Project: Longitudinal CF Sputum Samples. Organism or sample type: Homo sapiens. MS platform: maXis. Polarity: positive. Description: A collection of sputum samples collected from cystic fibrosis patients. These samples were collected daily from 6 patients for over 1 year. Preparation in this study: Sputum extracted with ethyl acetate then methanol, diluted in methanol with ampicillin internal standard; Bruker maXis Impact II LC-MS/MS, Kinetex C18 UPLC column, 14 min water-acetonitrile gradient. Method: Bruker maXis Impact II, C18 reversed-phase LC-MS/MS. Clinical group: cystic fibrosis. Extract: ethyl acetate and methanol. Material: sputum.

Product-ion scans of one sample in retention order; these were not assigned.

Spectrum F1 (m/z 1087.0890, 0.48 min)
|Peak m/z|I(rel) (%)|
|:-:|:-:|
|922.0096|100|
|923.0140|18|
|166.0853|11|
|924.0168|4|

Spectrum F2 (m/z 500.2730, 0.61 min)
|Peak m/z|I(rel) (%)|
|:-:|:-:|
|498.3017|100|
|500.2695|30|
|188.0678|12|
|240.1348|11|
|229.1548|10|
|129.1030|10|
|243.1335|10|
|230.1160|10|
|369.1733|8|
|268.1387|7|

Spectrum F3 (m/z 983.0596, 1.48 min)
|Peak m/z|I(rel) (%)|
|:-:|:-:|
|922.0066|100|
|923.0294|15|
|135.1166|10|
|680.9739|9|
|301.1356|8|
|611.8510|8|
|940.9843|7|
|854.7867|7|
|908.7002|7|
|467.0524|7|

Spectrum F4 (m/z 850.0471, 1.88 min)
|Peak m/z|I(rel) (%)|
|:-:|:-:|
|807.9903|100|
|808.9989|30|
|554.5809|10|
|546.9730|9|
|645.1408|9|
|660.6948|9|
|850.0592|8|
|738.8375|8|
|675.7085|8|
|537.7896|7|

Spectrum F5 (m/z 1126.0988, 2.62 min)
|Peak m/z|I(rel) (%)|
|:-:|:-:|
|205.0974|100|
|188.0715|62|
|922.0032|44|
|189.0748|30|
|206.0989|17|
|1124.1587|9|
|735.3528|9|
|535.2631|8|
|659.3549|8|
|1109.0610|8|

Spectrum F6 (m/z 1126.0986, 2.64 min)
|Peak m/z|I(rel) (%)|
|:-:|:-:|
|205.0977|100|
|188.0721|54|
|922.0049|30|
|206.0974|10|
|923.0076|6|
|791.7737|5|
|537.2880|5|
|611.2693|5|
|189.0798|5|
|1035.7914|5|

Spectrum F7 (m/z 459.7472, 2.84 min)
|Peak m/z|I(rel) (%)|
|:-:|:-:|
|229.1556|100|
|215.1367|77|
|129.1012|57|
|201.1226|55|
|243.1335|40|
|132.0998|40|
|217.0818|39|
|201.0907|36|
|229.1188|34|
|272.1590|32|

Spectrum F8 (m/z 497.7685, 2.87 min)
|Peak m/z|I(rel) (%)|
|:-:|:-:|
|230.1136|100|
|497.7686|88|
|129.1008|86|
|240.1330|71|
|369.1809|55|
|493.2793|53|
|240.0941|39|
|120.0782|33|
|494.2933|33|
|399.2356|32|

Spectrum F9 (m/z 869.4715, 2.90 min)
|Peak m/z|I(rel) (%)|
|:-:|:-:|
|869.4701|100|
|628.3298|14|
|568.3490|11|
|358.2097|9|
|852.4372|9|
|228.1342|7|
|243.1384|7|
|282.1810|7|
|215.1414|7|
|626.3123|6|

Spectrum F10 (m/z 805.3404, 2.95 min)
|Peak m/z|I(rel) (%)|
|:-:|:-:|
|805.3350|100|
|803.3793|62|
|244.1257|31|
|433.1699|24|
|415.2565|22|
|442.2245|21|
|668.2943|20|
|226.1146|19|
|229.1541|19|
|802.4242|18|

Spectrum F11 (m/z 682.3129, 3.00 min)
|Peak m/z|I(rel) (%)|
|:-:|:-:|
|682.3110|100|
|644.2908|43|
|680.3459|42|
|203.1016|37|
|644.6149|35|
|679.3731|31|
|456.2045|29|
|679.2944|29|
|226.1161|28|
|541.2620|24|

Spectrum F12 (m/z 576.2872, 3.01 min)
|Peak m/z|I(rel) (%)|
|:-:|:-:|
|576.2889|100|
|229.1553|26|
|348.1644|23|
|574.3245|17|
|215.1398|15|
|229.1152|13|
|110.0721|9|
|321.1773|9|
|230.1557|9|
|243.1325|8|

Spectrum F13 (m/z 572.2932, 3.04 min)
|Peak m/z|I(rel) (%)|
|:-:|:-:|
|229.1537|100|
|215.1381|16|
|245.0756|15|
|572.2883|13|
|230.1565|11|
|129.1017|8|
|201.1247|7|
|231.0973|7|
|217.0785|7|
|230.1146|7|

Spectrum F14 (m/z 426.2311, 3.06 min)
|Peak m/z|I(rel) (%)|
|:-:|:-:|
|229.1531|100|
|215.1396|95|
|110.0702|76|
|197.1264|67|
|120.0816|65|
|201.1217|49|
|166.0852|43|
|231.0978|42|
|129.1025|39|
|86.0972|33|

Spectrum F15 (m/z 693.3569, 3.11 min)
|Peak m/z|I(rel) (%)|
|:-:|:-:|
|373.2062|100|
|374.2113|24|
|355.1973|23|
|215.1375|21|
|435.1878|21|
|321.1552|16|
|278.1497|15|
|256.1279|15|
|136.0750|13|
|219.1341|11|

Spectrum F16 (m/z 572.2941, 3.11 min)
|Peak m/z|I(rel) (%)|
|:-:|:-:|
|229.1542|100|
|245.0752|15|
|230.1585|14|
|344.1432|10|
|231.0961|7|
|572.3015|6|
|129.1043|6|
|229.1152|6|
|213.1605|5|
|328.2217|5|

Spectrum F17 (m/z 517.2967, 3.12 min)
|Peak m/z|I(rel) (%)|
|:-:|:-:|
|229.1548|100|
|129.1035|94|
|201.1212|87|
|110.0718|78|
|215.1373|77|
|272.1686|74|
|269.1239|73|
|287.1339|71|
|136.0752|67|
|244.1633|66|

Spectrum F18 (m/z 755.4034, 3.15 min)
|Peak m/z|I(rel) (%)|
|:-:|:-:|
|526.2964|100|
|230.1122|93|
|755.4033|82|
|343.1935|51|
|413.2144|36|
|527.2941|35|
|498.3034|32|
|515.2422|30|
|398.2381|29|
|438.2363|25|

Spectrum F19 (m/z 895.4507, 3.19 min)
|Peak m/z|I(rel) (%)|
|:-:|:-:|
|895.4526|100|
|693.3486|34|
|676.3322|15|
|694.3560|14|
|203.1036|11|
|215.1381|10|
|229.1173|9|
|483.2273|8|
|413.2386|8|
|376.1801|8|

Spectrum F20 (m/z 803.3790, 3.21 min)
|Peak m/z|I(rel) (%)|
|:-:|:-:|
|803.3779|100|
|668.2851|97|
|415.2555|72|
|686.2973|51|
|650.2735|41|
|669.2890|38|
|555.2032|37|
|801.4365|35|
|424.2186|34|
|559.3079|33|

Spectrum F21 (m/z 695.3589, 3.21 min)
|Peak m/z|I(rel) (%)|
|:-:|:-:|
|695.3590|100|
|481.2105|58|
|693.3627|27|
|383.2222|24|
|692.3547|23|
|482.2094|23|
|693.3165|19|
|243.1323|16|
|244.0904|16|
|263.1429|15|

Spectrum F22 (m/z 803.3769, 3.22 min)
|Peak m/z|I(rel) (%)|
|:-:|:-:|
|803.3755|100|
|415.2550|95|
|668.2855|85|
|686.2994|73|
|555.2040|58|
|424.2132|52|
|573.2173|45|
|559.3026|42|
|311.1362|31|
|416.2567|29|

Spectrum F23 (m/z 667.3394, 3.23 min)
|Peak m/z|I(rel) (%)|
|:-:|:-:|
|230.1127|100|
|297.1539|50|
|325.1495|46|
|231.1177|16|
|229.1561|16|
|129.1013|16|
|438.2299|15|
|213.0856|14|
|201.1226|13|
|215.1378|13|

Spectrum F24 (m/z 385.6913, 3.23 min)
|Peak m/z|I(rel) (%)|
|:-:|:-:|
|173.1272|100|
|136.0748|98|
|229.1529|86|
|129.1014|85|
|120.0809|84|
|215.1373|72|
|147.1151|54|
|310.1739|53|
|201.1220|52|
|251.1013|43|

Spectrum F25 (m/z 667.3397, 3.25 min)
|Peak m/z|I(rel) (%)|
|:-:|:-:|
|230.1125|100|
|297.1568|41|
|325.1501|32|
|129.1009|13|
|231.1165|12|
|213.0871|11|
|215.1391|9|
|343.1931|9|
|201.1222|9|
|242.1509|8|

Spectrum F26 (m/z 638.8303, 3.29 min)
|Peak m/z|I(rel) (%)|
|:-:|:-:|
|414.2355|100|
|382.2083|69|
|215.1369|65|
|481.2787|64|
|243.1334|52|
|400.2183|46|
|229.1578|42|
|526.2940|41|
|342.2042|39|
|638.8290|36|

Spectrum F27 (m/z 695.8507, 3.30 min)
|Peak m/z|I(rel) (%)|
|:-:|:-:|
|695.8535|100|
|244.0929|83|
|357.1767|62|
|514.2640|36|
|674.3467|35|
|613.3298|29|
|674.8456|27|
|694.3369|26|
|497.2340|25|
|329.1817|22|

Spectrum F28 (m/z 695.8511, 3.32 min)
|Peak m/z|I(rel) (%)|
|:-:|:-:|
|695.8478|100|
|244.0922|72|
|357.1743|72|
|674.3473|32|
|215.1395|31|
|514.2582|29|
|684.3666|25|
|674.8481|24|
|613.3253|23|
|358.1759|20|

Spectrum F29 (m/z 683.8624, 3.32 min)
|Peak m/z|I(rel) (%)|
|:-:|:-:|
|683.8634|100|
|682.3503|11|
|229.1550|11|
|674.3671|10|
|470.2951|10|
|230.1147|9|
|675.3698|8|
|681.3765|8|
|566.3276|7|
|471.2953|7|

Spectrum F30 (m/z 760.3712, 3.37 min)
|Peak m/z|I(rel) (%)|
|:-:|:-:|
|760.3720|100|
|405.1764|25|
|743.3434|22|
|717.3572|22|
|415.2545|19|
|229.1505|13|
|229.1155|13|
|215.1346|12|
|286.1512|12|
|718.3642|11|

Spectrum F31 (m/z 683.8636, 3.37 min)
|Peak m/z|I(rel) (%)|
|:-:|:-:|
|683.8650|100|
|470.2970|31|
|229.1553|21|
|467.2597|15|
|230.1128|14|
|674.3790|13|
|566.3309|12|
|230.1556|10|
|682.3581|8|
|665.3716|8|

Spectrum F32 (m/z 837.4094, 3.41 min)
|Peak m/z|I(rel) (%)|
|:-:|:-:|
|837.4093|100|
|820.3882|30|
|794.4001|23|
|515.2440|22|
|215.1385|16|
|441.1708|16|
|229.1575|14|
|795.4124|13|
|672.3300|13|
|629.3212|13|

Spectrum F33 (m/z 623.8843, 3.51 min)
|Peak m/z|I(rel) (%)|
|:-:|:-:|
|623.8843|100|
|622.3195|25|
|621.3204|16|
|156.0755|16|
|622.0262|15|
|229.1531|11|
|233.1645|10|
|361.1693|9|
|358.1631|8|
|505.2261|7|

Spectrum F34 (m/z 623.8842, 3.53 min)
|Peak m/z|I(rel) (%)|
|:-:|:-:|
|623.8843|100|
|621.3292|51|
|622.3274|35|
|129.1012|31|
|233.1634|31|
|261.1584|29|
|215.1398|29|
|622.0307|25|
|343.1652|23|
|390.2066|23|

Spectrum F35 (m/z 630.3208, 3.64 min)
|Peak m/z|I(rel) (%)|
|:-:|:-:|
|136.0746|100|
|630.3171|96|
|500.2331|70|
|281.1470|70|
|563.2848|64|
|315.1680|57|
|401.1675|54|
|277.1180|51|
|229.1539|45|
|490.2485|44|

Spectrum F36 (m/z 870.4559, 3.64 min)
|Peak m/z|I(rel) (%)|
|:-:|:-:|
|628.3276|100|
|870.4561|82|
|398.1649|33|
|739.3619|29|
|497.2357|26|
|629.3308|25|
|640.2928|20|
|622.2842|15|
|721.3497|11|
|641.2940|9|

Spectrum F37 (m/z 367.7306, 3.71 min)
|Peak m/z|I(rel) (%)|
|:-:|:-:|
|235.1183|100|
|157.1333|38|
|110.0715|32|
|306.1538|29|
|209.1036|25|
|207.1203|18|
|173.1277|17|
|120.0823|15|
|129.1035|14|
|181.1070|13|

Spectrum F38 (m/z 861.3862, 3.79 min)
|Peak m/z|I(rel) (%)|
|:-:|:-:|
|861.3876|100|
|859.4624|16|
|858.4983|14|
|859.4271|12|
|858.4000|11|
|858.4540|10|
|694.4174|9|
|215.1380|8|
|523.2781|8|
|229.1517|7|

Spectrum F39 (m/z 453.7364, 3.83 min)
|Peak m/z|I(rel) (%)|
|:-:|:-:|
|451.2292|100|
|230.0766|99|
|417.2432|63|
|173.1278|57|
|202.0818|55|
|120.0804|50|
|229.1537|42|
|288.2005|35|
|281.1097|28|
|304.1616|27|

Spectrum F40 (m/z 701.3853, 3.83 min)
|Peak m/z|I(rel) (%)|
|:-:|:-:|
|701.3849|100|
|271.1394|20|
|699.3343|12|
|513.2662|10|
|377.1776|10|
|243.1367|9|
|490.2665|9|
|161.0909|9|
|229.1535|9|
|201.1216|8|

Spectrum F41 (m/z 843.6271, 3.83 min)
|Peak m/z|I(rel) (%)|
|:-:|:-:|
|843.6270|100|
|229.1533|17|
|841.4384|13|
|840.4043|10|
|840.9036|9|
|584.2360|8|
|469.2833|8|
|263.1382|7|
|840.4856|7|
|574.7977|7|

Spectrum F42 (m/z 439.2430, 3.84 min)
|Peak m/z|I(rel) (%)|
|:-:|:-:|
|201.1231|100|
|120.0807|20|
|215.1377|20|
|243.1077|15|
|156.1023|14|
|260.1972|14|
|129.1029|13|
|390.1729|13|
|86.0976|13|
|202.1247|12|

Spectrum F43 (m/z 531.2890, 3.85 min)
|Peak m/z|I(rel) (%)|
|:-:|:-:|
|215.1373|100|
|120.0801|17|
|187.1431|16|
|217.0803|14|
|362.2057|14|
|216.1416|13|
|318.1794|11|
|159.0921|10|
|86.0971|7|
|229.1165|6|

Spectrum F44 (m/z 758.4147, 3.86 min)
|Peak m/z|I(rel) (%)|
|:-:|:-:|
|187.1073|100|
|758.4199|45|
|756.3972|42|
|756.8854|31|
|288.1549|30|
|755.8890|26|
|665.3606|21|
|188.1089|18|
|229.1514|17|
|755.4046|15|

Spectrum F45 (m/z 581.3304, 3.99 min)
|Peak m/z|I(rel) (%)|
|:-:|:-:|
|581.3308|100|
|129.1023|23|
|233.1488|20|
|226.1174|10|
|575.6592|10|
|517.3329|10|
|556.7889|10|
|229.1517|10|
|515.2151|8|
|511.3579|8|

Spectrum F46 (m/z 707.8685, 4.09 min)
|Peak m/z|I(rel) (%)|
|:-:|:-:|
|415.2554|100|
|707.8691|86|
|640.3233|74|
|583.7813|51|
|413.2372|41|
|562.3203|32|
|576.3004|32|
|231.1698|31|
|640.8206|31|
|284.1954|28|

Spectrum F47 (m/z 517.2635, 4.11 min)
|Peak m/z|I(rel) (%)|
|:-:|:-:|
|215.1385|100|
|233.1479|50|
|120.0799|33|
|284.1940|32|
|398.1676|30|
|293.1131|28|
|132.1000|26|
|385.2408|25|
|286.1570|20|
|231.1688|20|

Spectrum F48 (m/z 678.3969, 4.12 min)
|Peak m/z|I(rel) (%)|
|:-:|:-:|
|678.3929|100|
|675.3000|52|
|263.1352|42|
|597.8885|36|
|674.8980|29|
|676.4017|29|
|120.0813|27|
|130.0637|26|
|159.0905|25|
|675.5015|23|

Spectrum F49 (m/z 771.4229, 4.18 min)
|Peak m/z|I(rel) (%)|
|:-:|:-:|
|771.4193|100|
|500.2672|61|
|316.1503|38|
|429.2316|35|
|768.7342|27|
|229.1529|25|
|769.4046|24|
|375.2256|21|
|769.3547|15|
|769.0676|13|

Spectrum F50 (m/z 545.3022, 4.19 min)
|Peak m/z|I(rel) (%)|
|:-:|:-:|
|159.0902|100|
|229.1539|62|
|270.1831|60|
|516.3170|47|
|213.1607|46|
|201.1212|43|
|355.2726|40|
|205.0988|37|
|120.0790|36|
|86.0955|34|

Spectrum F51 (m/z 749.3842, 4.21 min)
|Peak m/z|I(rel) (%)|
|:-:|:-:|
|749.3816|100|
|747.3807|83|
|746.4163|41|
|229.1530|38|
|745.4198|28|
|681.3102|28|
|232.1292|25|
|277.1161|24|
|301.1214|24|
|120.0801|21|

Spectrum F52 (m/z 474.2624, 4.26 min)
|Peak m/z|I(rel) (%)|
|:-:|:-:|
|136.0749|100|
|253.1650|74|
|147.1107|62|
|270.1907|57|
|129.1031|45|
|231.1716|41|
|215.1391|40|
|391.2378|39|
|235.1052|37|
|278.1520|34|

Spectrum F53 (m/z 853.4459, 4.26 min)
|Peak m/z|I(rel) (%)|
|:-:|:-:|
|853.4422|100|
|187.1413|83|
|849.4570|73|
|851.3945|71|
|850.4648|62|
|808.0015|58|
|851.4481|57|
|851.7821|56|
|843.6190|53|
|851.1326|45|

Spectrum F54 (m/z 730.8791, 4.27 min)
|Peak m/z|I(rel) (%)|
|:-:|:-:|
|730.8798|100|
|415.2550|74|
|259.1014|57|
|372.1877|42|
|202.0814|37|
|187.1445|34|
|344.1916|27|
|571.3444|26|
|597.3414|25|
|416.2580|23|

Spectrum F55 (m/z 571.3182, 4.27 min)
|Peak m/z|I(rel) (%)|
|:-:|:-:|
|258.1448|100|
|129.1019|49|
|362.2048|47|
|136.0745|36|
|199.1798|32|
|245.1315|31|
|86.0952|30|
|265.1536|28|
|166.0868|28|
|371.2254|27|

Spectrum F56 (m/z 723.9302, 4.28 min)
|Peak m/z|I(rel) (%)|
|:-:|:-:|
|229.1541|100|
|316.1494|90|
|429.2336|78|
|723.9244|56|
|509.8114|36|
|187.1449|26|
|425.7684|20|
|401.2397|19|
|430.2347|19|
|510.3154|18|

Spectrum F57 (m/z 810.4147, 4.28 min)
|Peak m/z|I(rel) (%)|
|:-:|:-:|
|415.2592|100|
|810.4133|92|
|743.3675|32|
|808.4106|28|
|231.1663|26|
|562.3163|26|
|807.4257|26|
|276.1272|26|
|808.0952|26|
|807.9468|23|

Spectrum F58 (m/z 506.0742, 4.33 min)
|Peak m/z|I(rel) (%)|
|:-:|:-:|
|187.1436|100|
|215.1396|34|
|201.1198|32|
|171.1107|24|
|129.1042|22|
|188.1467|22|
|263.1412|21|
|229.1185|21|
|270.1435|18|
|213.1590|18|

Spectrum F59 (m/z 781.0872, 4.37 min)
|Peak m/z|I(rel) (%)|
|:-:|:-:|
|705.3789|100|
|705.0449|71|
|200.1375|57|
|228.1329|53|
|705.7097|42|
|706.0420|35|
|778.9473|24|
|229.1426|22|
|778.4233|18|
|778.4528|17|

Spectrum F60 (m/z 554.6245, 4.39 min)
|Peak m/z|I(rel) (%)|
|:-:|:-:|
|276.1333|100|
|120.0805|45|
|165.1014|28|
|230.0763|24|
|389.2173|22|
|259.1069|16|
|279.1691|16|
|277.1357|14|
|202.0815|11|
|343.1597|9|

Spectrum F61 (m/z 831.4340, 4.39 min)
|Peak m/z|I(rel) (%)|
|:-:|:-:|
|831.4352|100|
|215.1371|9|
|600.3159|8|
|828.4651|6|
|584.8173|6|
|665.3648|6|
|665.8627|5|
|601.3143|5|
|829.1348|4|
|829.4520|4|

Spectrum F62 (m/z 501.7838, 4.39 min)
|Peak m/z|I(rel) (%)|
|:-:|:-:|
|159.0912|100|
|159.1112|79|
|373.1861|72|
|272.1751|53|
|86.0970|45|
|203.1382|43|
|300.1700|36|
|486.2710|25|
|297.1529|23|
|160.0956|19|

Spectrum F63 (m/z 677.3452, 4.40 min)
|Peak m/z|I(rel) (%)|
|:-:|:-:|
|677.3410|100|
|120.0803|87|
|229.1533|72|
|675.3058|65|
|349.1463|65|
|202.0843|41|
|675.4019|41|
|564.3113|32|
|448.2175|31|
|263.1396|30|

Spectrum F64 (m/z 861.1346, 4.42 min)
|Peak m/z|I(rel) (%)|
|:-:|:-:|
|861.1406|100|
|859.4941|23|
|858.4536|17|
|858.9525|13|
|557.2188|13|
|857.1406|12|
|789.4304|10|
|859.4261|9|
|857.4122|9|
|295.1646|9|

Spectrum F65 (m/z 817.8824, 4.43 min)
|Peak m/z|I(rel) (%)|
|:-:|:-:|
|817.8799|100|
|187.1437|71|
|815.4959|58|
|120.0819|46|
|215.1369|43|
|229.1549|37|
|245.1848|23|
|557.3116|22|
|811.3691|22|
|814.8798|21|

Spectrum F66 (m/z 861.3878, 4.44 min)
|Peak m/z|I(rel) (%)|
|:-:|:-:|
|861.3798|100|
|342.2010|18|
|817.9246|16|
|857.3962|15|
|263.1331|15|
|858.4898|14|
|859.4399|14|
|229.1542|12|
|677.8483|11|
|671.3271|11|

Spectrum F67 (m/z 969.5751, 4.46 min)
|Peak m/z|I(rel) (%)|
|:-:|:-:|
|547.2875|100|
|969.5750|91|
|743.4061|48|
|548.2885|29|
|744.4122|17|
|423.2941|12|
|966.5075|8|
|324.2251|8|
|738.4586|7|
|197.1283|6|

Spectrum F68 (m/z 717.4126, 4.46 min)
|Peak m/z|I(rel) (%)|
|:-:|:-:|
|717.4126|100|
|359.1732|40|
|358.2149|35|
|472.2602|32|
|600.3458|31|
|471.2973|28|
|571.3272|26|
|245.1306|15|
|572.3345|13|
|227.1749|12|

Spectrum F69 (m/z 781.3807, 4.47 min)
|Peak m/z|I(rel) (%)|
|:-:|:-:|
|406.1612|100|
|259.0905|69|
|407.1620|38|
|519.2460|36|
|120.0798|25|
|473.2390|23|
|261.1617|21|
|501.2275|19|
|245.1286|19|
|263.1424|19|

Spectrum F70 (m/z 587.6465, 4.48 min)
|Peak m/z|I(rel) (%)|
|:-:|:-:|
|329.1462|100|
|517.3043|46|
|214.1170|46|
|201.1226|42|
|229.1565|42|
|186.1213|38|
|397.2083|37|
|518.3049|29|
|437.7297|28|
|120.0780|28|

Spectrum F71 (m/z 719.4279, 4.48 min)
|Peak m/z|I(rel) (%)|
|:-:|:-:|
|359.1738|100|
|571.3277|73|
|472.2566|68|
|719.4241|43|
|717.4144|43|
|246.0898|42|
|572.3331|35|
|543.3314|24|
|229.1529|24|
|458.2386|22|

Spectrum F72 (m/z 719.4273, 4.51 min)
|Peak m/z|I(rel) (%)|
|:-:|:-:|
|472.2581|100|
|571.3274|78|
|359.1742|71|
|229.1541|60|
|719.4261|53|
|246.0885|47|
|572.3333|44|
|440.2809|36|
|444.2647|27|
|263.1380|23|

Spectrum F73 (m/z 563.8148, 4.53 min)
|Peak m/z|I(rel) (%)|
|:-:|:-:|
|120.0797|100|
|159.0949|79|
|166.0853|70|
|136.0737|55|
|229.1566|48|
|279.1722|47|
|173.1247|47|
|230.0766|45|
|118.0862|45|
|351.6960|44|

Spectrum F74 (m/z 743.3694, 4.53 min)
|Peak m/z|I(rel) (%)|
|:-:|:-:|
|743.3589|100|
|215.1404|51|
|120.0772|18|
|741.3911|16|
|554.2922|15|
|279.1661|15|
|246.0918|13|
|333.1190|13|
|740.0887|11|
|216.1396|11|

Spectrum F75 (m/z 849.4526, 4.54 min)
|Peak m/z|I(rel) (%)|
|:-:|:-:|
|849.4647|100|
|574.2825|26|
|847.4362|22|
|807.9993|21|
|846.4434|19|
|846.9420|12|
|575.2993|11|
|774.3881|10|
|552.3362|10|
|815.4917|10|

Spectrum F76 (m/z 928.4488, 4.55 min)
|Peak m/z|I(rel) (%)|
|:-:|:-:|
|928.4509|100|
|924.0114|18|
|279.1266|16|
|924.4555|13|
|926.5183|11|
|539.2762|11|
|925.4862|11|
|925.9987|10|
|926.5566|10|
|104.0536|10|

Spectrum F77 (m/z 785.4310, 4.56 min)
|Peak m/z|I(rel) (%)|
|:-:|:-:|
|313.1869|100|
|785.4386|97|
|214.1183|59|
|702.3913|57|
|279.1705|57|
|186.1219|56|
|645.8493|38|
|646.3493|37|
|702.8947|35|
|426.2687|35|

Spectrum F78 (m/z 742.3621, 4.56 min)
|Peak m/z|I(rel) (%)|
|:-:|:-:|
|742.3589|100|
|215.1381|48|
|229.1521|35|
|740.2963|33|
|120.0811|31|
|397.2765|28|
|722.9506|26|
|371.2001|26|
|740.4328|24|
|263.1364|24|

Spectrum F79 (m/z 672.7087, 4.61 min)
|Peak m/z|I(rel) (%)|
|:-:|:-:|
|672.7101|100|
|360.1550|38|
|507.2254|34|
|525.2364|33|
|120.0792|25|
|229.1529|22|
|159.0896|19|
|643.4116|19|
|429.2153|18|
|217.1346|18|

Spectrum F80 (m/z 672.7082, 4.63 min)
|Peak m/z|I(rel) (%)|
|:-:|:-:|
|672.7052|100|
|429.2144|34|
|507.2211|32|
|263.1352|31|
|655.3408|31|
|136.0781|30|
|120.0802|29|
|229.1565|28|
|557.2943|25|
|669.7033|24|

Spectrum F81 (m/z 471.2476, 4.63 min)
|Peak m/z|I(rel) (%)|
|:-:|:-:|
|120.0810|100|
|417.2544|36|
|121.0834|29|
|166.0861|26|
|213.0841|24|
|389.2682|18|
|243.1590|14|
|110.0717|13|
|167.0928|12|
|146.1183|12|

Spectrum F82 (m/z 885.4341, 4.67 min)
|Peak m/z|I(rel) (%)|
|:-:|:-:|
|885.4280|100|
|643.2535|70|
|229.1546|62|
|883.4263|39|
|756.3474|35|
|626.2763|31|
|797.3911|31|
|320.6688|27|
|832.4028|27|
|882.7159|25|

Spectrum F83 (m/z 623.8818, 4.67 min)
|Peak m/z|I(rel) (%)|
|:-:|:-:|
|247.1083|100|
|187.1427|49|
|622.0190|26|
|185.1629|22|
|215.1368|22|
|159.0846|14|
|229.1529|13|
|369.2035|11|
|578.5622|11|
|201.1209|11|

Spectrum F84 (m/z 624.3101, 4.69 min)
|Peak m/z|I(rel) (%)|
|:-:|:-:|
|247.1098|100|
|185.1665|17|
|248.1128|13|
|213.1595|10|
|249.1083|7|
|187.1427|7|
|215.1373|7|
|622.0281|7|
|328.1832|6|
|302.1712|6|

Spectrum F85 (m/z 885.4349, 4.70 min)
|Peak m/z|I(rel) (%)|
|:-:|:-:|
|885.4290|100|
|448.2184|19|
|626.2729|13|
|796.8760|12|
|363.1530|12|
|883.4431|9|
|229.1548|9|
|177.0918|9|
|306.1264|8|
|547.2675|8|

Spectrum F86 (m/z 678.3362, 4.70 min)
|Peak m/z|I(rel) (%)|
|:-:|:-:|
|263.1379|100|
|159.0897|28|
|350.1291|25|
|120.0806|24|
|675.5233|22|
|264.1427|20|
|288.1150|19|
|401.2231|19|
|166.0811|19|
|302.1676|19|

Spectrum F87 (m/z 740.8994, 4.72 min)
|Peak m/z|I(rel) (%)|
|:-:|:-:|
|734.8643|100|
|229.1520|86|
|215.1399|77|
|564.3050|75|
|201.1203|72|
|333.1213|68|
|739.3665|66|
|677.3204|63|
|417.2447|63|
|480.1950|62|

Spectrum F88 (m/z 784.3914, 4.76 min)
|Peak m/z|I(rel) (%)|
|:-:|:-:|
|784.3915|100|
|782.5004|43|
|624.8289|24|
|775.8796|24|
|120.0825|23|
|739.8615|22|
|448.2163|18|
|235.1032|18|
|207.1132|16|
|740.3705|16|

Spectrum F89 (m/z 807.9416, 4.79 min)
|Peak m/z|I(rel) (%)|
|:-:|:-:|
|229.1546|100|
|230.1606|32|
|694.3729|23|
|215.1350|18|
|576.2610|17|
|806.4363|16|
|566.2439|15|
|806.0731|14|
|603.3484|14|
|806.3862|13|

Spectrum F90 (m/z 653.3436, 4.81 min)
|Peak m/z|I(rel) (%)|
|:-:|:-:|
|472.2583|100|
|359.1704|83|
|442.2647|82|
|571.3257|58|
|229.1554|47|
|212.1032|43|
|246.0912|40|
|572.3276|32|
|201.1227|32|
|231.1701|30|

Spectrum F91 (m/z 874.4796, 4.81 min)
|Peak m/z|I(rel) (%)|
|:-:|:-:|
|659.4141|100|
|229.1524|69|
|447.2595|43|
|874.4876|42|
|872.1638|42|
|560.3474|40|
|561.3529|39|
|577.2859|36|
|528.3138|35|
|660.4081|33|

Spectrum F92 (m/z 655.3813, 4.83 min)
|Peak m/z|I(rel) (%)|
|:-:|:-:|
|442.2666|100|
|359.1747|90|
|571.3276|77|
|472.2568|76|
|246.0892|55|
|458.2444|37|
|212.1028|34|
|572.3279|27|
|325.1873|26|
|622.3586|25|

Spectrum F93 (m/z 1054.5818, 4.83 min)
|Peak m/z|I(rel) (%)|
|:-:|:-:|
|1054.5818|100|
|518.2964|43|
|760.4224|34|
|923.4925|32|
|761.4263|24|
|631.3781|23|
|924.4952|22|
|419.2321|8|
|519.2997|8|
|647.3308|7|

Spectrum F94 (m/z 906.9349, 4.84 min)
|Peak m/z|I(rel) (%)|
|:-:|:-:|
|906.9383|100|
|682.3589|33|
|425.2733|13|
|875.8568|12|
|769.3873|12|
|166.0816|11|
|904.9348|11|
|215.1367|10|
|811.1781|10|
|486.2274|10|

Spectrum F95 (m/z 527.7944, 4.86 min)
|Peak m/z|I(rel) (%)|
|:-:|:-:|
|136.0748|100|
|277.1556|33|
|249.1597|32|
|295.1645|23|
|132.0996|21|
|137.0753|21|
|296.1622|18|
|110.0679|18|
|518.2985|15|
|242.1479|13|

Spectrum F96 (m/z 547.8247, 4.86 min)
|Peak m/z|I(rel) (%)|
|:-:|:-:|
|229.1550|100|
|173.1288|14|
|201.1270|14|
|132.1041|10|
|120.0818|10|
|157.1052|8|
|230.1568|8|
|464.5645|8|
|484.7175|8|
|382.1825|7|

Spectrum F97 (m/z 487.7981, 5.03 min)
|Peak m/z|I(rel) (%)|
|:-:|:-:|
|120.0796|100|
|132.1065|95|
|227.1686|69|
|137.1331|65|
|388.1471|64|
|424.4793|62|
|390.2016|61|
|453.2347|59|
|225.1281|58|
|486.2652|57|

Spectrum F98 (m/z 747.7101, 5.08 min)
|Peak m/z|I(rel) (%)|
|:-:|:-:|
|747.7108|100|
|246.0893|51|
|703.3663|19|
|741.7015|14|
|333.1214|12|
|452.1971|11|
|229.0634|10|
|104.0560|9|
|462.1741|9|
|704.3675|9|

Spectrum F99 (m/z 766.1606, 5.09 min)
|Peak m/z|I(rel) (%)|
|:-:|:-:|
|766.1624|100|
|129.0979|18|
|127.0844|13|
|426.1940|12|
|747.0458|12|
|680.3904|12|
|222.1319|11|
|763.7848|11|
|726.4067|10|
|701.9009|10|

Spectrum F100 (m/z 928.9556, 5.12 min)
|Peak m/z|I(rel) (%)|
|:-:|:-:|
|928.9524|100|
|836.4514|12|
|920.9405|7|
|564.3057|7|
|791.3846|5|
|288.2210|5|
|328.1828|5|
|746.3025|5|
|926.4681|5|
|345.1972|5|

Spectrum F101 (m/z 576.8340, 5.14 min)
|Peak m/z|I(rel) (%)|
|:-:|:-:|
|200.1391|100|
|228.1348|49|
|159.0965|33|
|155.1185|26|
|356.1932|19|
|243.1337|17|
|215.1380|15|
|129.1011|14|
|183.1095|13|
|229.1479|13|

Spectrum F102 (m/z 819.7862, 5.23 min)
|Peak m/z|I(rel) (%)|
|:-:|:-:|
|557.3172|100|
|819.7955|71|
|756.4125|47|
|752.4365|37|
|399.1813|29|
|558.3155|29|
|752.7672|28|
|628.3578|26|
|629.3597|26|
|794.4207|24|

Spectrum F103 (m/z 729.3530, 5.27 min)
|Peak m/z|I(rel) (%)|
|:-:|:-:|
|187.0718|100|
|276.1199|37|
|373.1897|30|
|230.0782|25|
|616.3394|25|
|447.2338|25|
|476.2242|23|
|120.0815|19|
|203.0820|18|
|159.0910|18|

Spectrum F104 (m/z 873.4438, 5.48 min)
|Peak m/z|I(rel) (%)|
|:-:|:-:|
|871.7741|100|
|871.4355|58|
|373.1884|17|
|345.1946|14|
|260.1057|8|
|504.2338|7|
|873.4507|5|
|703.3718|5|
|374.1858|5|
|175.0900|5|

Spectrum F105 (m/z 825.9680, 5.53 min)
|Peak m/z|I(rel) (%)|
|:-:|:-:|
|825.9673|100|
|547.3251|87|
|434.2440|75|
|306.1470|41|
|759.4766|38|
|646.3923|32|
|262.1207|31|
|129.1038|27|
|779.3743|26|
|780.3730|22|

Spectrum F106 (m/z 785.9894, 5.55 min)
|Peak m/z|I(rel) (%)|
|:-:|:-:|
|184.0725|100|
|605.5461|36|
|603.5258|17|
|786.0007|17|
|86.0974|15|
|185.1660|14|
|120.0821|14|
|459.2211|13|
|644.8624|13|
|129.1005|12|

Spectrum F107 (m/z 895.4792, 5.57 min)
|Peak m/z|I(rel) (%)|
|:-:|:-:|
|576.3149|100|
|893.3019|74|
|577.3119|56|
|852.9901|55|
|886.4603|55|
|893.4493|54|
|261.1231|53|
|689.4016|49|
|892.4614|48|
|788.4518|45|

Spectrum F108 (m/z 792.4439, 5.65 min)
|Peak m/z|I(rel) (%)|
|:-:|:-:|
|605.5527|100|
|606.5511|46|
|245.1867|38|
|184.0702|17|
|725.8929|14|
|726.8838|14|
|419.2247|13|
|789.6254|11|
|669.3458|11|
|596.8282|10|

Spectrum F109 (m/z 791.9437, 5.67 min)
|Peak m/z|I(rel) (%)|
|:-:|:-:|
|605.5497|100|
|606.5554|35|
|184.0718|28|
|245.1837|22|
|789.6174|12|
|607.5640|11|
|725.9073|10|
|726.4031|10|
|788.6147|9|
|603.5370|9|

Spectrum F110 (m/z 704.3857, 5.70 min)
|Peak m/z|I(rel) (%)|
|:-:|:-:|
|184.0716|100|
|704.3877|38|
|621.0665|6|
|702.3698|6|
|229.1511|6|
|505.1727|6|
|86.0961|5|
|634.3498|5|
|657.3326|5|
|532.7657|5|

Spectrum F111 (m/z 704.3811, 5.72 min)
|Peak m/z|I(rel) (%)|
|:-:|:-:|
|184.0719|100|
|704.3836|19|
|563.5421|14|
|615.0000|6|
|564.5381|5|
|218.0942|5|
|187.0717|5|
|124.9963|5|
|186.1623|5|
|243.1225|5|

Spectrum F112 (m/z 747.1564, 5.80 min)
|Peak m/z|I(rel) (%)|
|:-:|:-:|
|184.0724|100|
|605.5446|71|
|603.5353|33|
|606.5502|24|
|258.1462|18|
|604.5286|16|
|595.1203|16|
|743.6617|15|
|744.5872|13|
|361.2706|13|

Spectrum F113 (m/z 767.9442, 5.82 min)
|Peak m/z|I(rel) (%)|
|:-:|:-:|
|767.9396|100|
|516.2778|28|
|393.2279|27|
|215.1395|26|
|272.1610|26|
|403.2034|23|
|187.1415|23|
|237.1241|19|
|650.3881|19|
|184.0737|18|

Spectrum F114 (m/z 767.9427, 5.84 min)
|Peak m/z|I(rel) (%)|
|:-:|:-:|
|767.9418|100|
|184.0724|62|
|393.2242|48|
|506.3073|41|
|187.1443|40|
|649.8870|37|
|516.2783|34|
|650.3821|33|
|215.1374|31|
|507.3021|25|

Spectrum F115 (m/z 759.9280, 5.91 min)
|Peak m/z|I(rel) (%)|
|:-:|:-:|
|184.0705|100|
|577.5089|28|
|366.1322|27|
|185.0744|17|
|256.0929|16|
|204.0855|16|
|654.1090|15|
|253.1508|15|
|521.5067|15|
|437.1801|14|

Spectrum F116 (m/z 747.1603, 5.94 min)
|Peak m/z|I(rel) (%)|
|:-:|:-:|
|184.0724|100|
|605.5530|46|
|606.5560|25|
|603.5428|18|
|361.2716|17|
|203.1011|13|
|563.5331|11|
|283.1254|10|
|744.1600|10|
|136.0768|9|

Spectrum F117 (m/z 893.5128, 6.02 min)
|Peak m/z|I(rel) (%)|
|:-:|:-:|
|229.1534|100|
|230.1610|21|
|640.3606|14|
|848.9839|11|
|868.5159|11|
|698.4072|8|
|357.1678|8|
|732.8935|7|
|428.2449|7|
|860.4218|7|

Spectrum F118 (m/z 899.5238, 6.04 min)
|Peak m/z|I(rel) (%)|
|:-:|:-:|
|229.1554|100|
|230.1567|28|
|893.8408|17|
|894.5084|16|
|640.3679|15|
|897.5096|14|
|856.9638|14|
|795.0627|13|
|86.1008|11|
|365.6791|10|
